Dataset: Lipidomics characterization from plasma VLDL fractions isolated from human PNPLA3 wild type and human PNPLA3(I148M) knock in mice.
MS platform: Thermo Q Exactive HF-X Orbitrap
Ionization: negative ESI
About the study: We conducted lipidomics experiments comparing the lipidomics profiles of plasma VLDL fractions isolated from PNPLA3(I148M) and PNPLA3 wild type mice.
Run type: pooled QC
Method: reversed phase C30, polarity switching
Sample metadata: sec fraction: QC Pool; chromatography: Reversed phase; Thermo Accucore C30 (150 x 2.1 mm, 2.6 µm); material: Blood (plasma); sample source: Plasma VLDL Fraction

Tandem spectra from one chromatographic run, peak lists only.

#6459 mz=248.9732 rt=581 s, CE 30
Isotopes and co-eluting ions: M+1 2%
248.9008 | 6
248.9424 | 8
248.9731 | 1000
248.9971 | 7
249.0035 | 6

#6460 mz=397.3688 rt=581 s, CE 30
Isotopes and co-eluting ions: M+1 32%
59.0127 | 1000
109.0799 | 110
134.8866 | 93
147.8213 | 107
157.0794 | 103
397.3687 | 795

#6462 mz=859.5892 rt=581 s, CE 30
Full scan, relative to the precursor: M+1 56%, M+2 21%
60.9489 | 178
85.8704 | 237
87.9311 | 187
100.9326 | 345
115.9197 | 1000
142.1055 | 187
154.9393 | 208
158.9746 | 577
174.0027 | 210
256.2365 | 242
352.7298 | 227
360.0182 | 216
369.7646 | 205
387.9768 | 203
587.0473 | 232
701.4006 | 381
717.9631 | 252
783.9583 | 230

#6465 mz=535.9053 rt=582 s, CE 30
51.7568 | 63
53.2177 | 62
61.9873 | 404
64.4698 | 68
68.6323 | 65
74.2265 | 77
102.7621 | 76
103.3130 | 75
162.6389 | 71
210.5034 | 150
210.5137 | 1000
230.3992 | 66
258.6128 | 68
302.5997 | 223
319.9797 | 75
333.5340 | 67
521.7908 | 71

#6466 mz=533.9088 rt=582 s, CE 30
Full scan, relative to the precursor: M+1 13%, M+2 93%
61.9873 | 276
65.0645 | 86
65.3569 | 84
80.5706 | 89
101.0777 | 103
106.3288 | 96
111.7549 | 86
114.7493 | 91
184.3145 | 91
210.4204 | 374
210.4328 | 1000
302.5878 | 174
302.6078 | 179

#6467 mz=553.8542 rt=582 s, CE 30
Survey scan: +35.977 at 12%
54.0148 | 413
61.9873 | 1000
68.0036 | 353
83.9474 | 377
83.9977 | 362
111.9591 | 354
133.0776 | 357
396.0611 | 515
414.0574 | 399
427.7017 | 419
461.1998 | 504

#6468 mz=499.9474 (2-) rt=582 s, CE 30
85.2373 | 255
87.7608 | 271
97.6401 | 291
116.7123 | 260
131.3540 | 262
136.7260 | 254
165.7693 | 267
183.3906 | 284
209.1253 | 283
214.5412 | 1000
214.5520 | 279
241.2399 | 266
274.6320 | 273
302.6046 | 446
356.0302 | 265
708.8187 | 359
868.7717 | 272
925.7439 | 338

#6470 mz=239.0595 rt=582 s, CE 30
91.0210 | 47
195.1382 | 29
223.0280 | 1000

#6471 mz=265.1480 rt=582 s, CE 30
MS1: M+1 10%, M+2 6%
95.9160 | 40
96.9589 | 142
155.1610 | 42
179.9434 | 39
247.1303 | 46
265.1479 | 1000

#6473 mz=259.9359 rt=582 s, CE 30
51.0290 | 76
104.1179 | 93
125.0102 | 79
125.1203 | 90
151.9577 | 83
191.0291 | 92
192.9165 | 85
202.8462 | 83
259.9363 | 1000

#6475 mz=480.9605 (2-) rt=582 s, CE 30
67.4946 | 407
68.3270 | 408
92.0036 | 389
101.0966 | 381
115.9380 | 445
132.7660 | 341
147.9498 | 368
164.5958 | 328
210.7672 | 491
210.8009 | 337
214.5358 | 1000
214.5474 | 722
298.4512 | 346
302.6039 | 599
451.4502 | 652
497.7925 | 425
536.3483 | 443
587.2923 | 485

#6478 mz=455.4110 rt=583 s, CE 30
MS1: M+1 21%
64.9152 | 212
76.0211 | 229
100.0365 | 225
204.1894 | 264
455.4100 | 1000
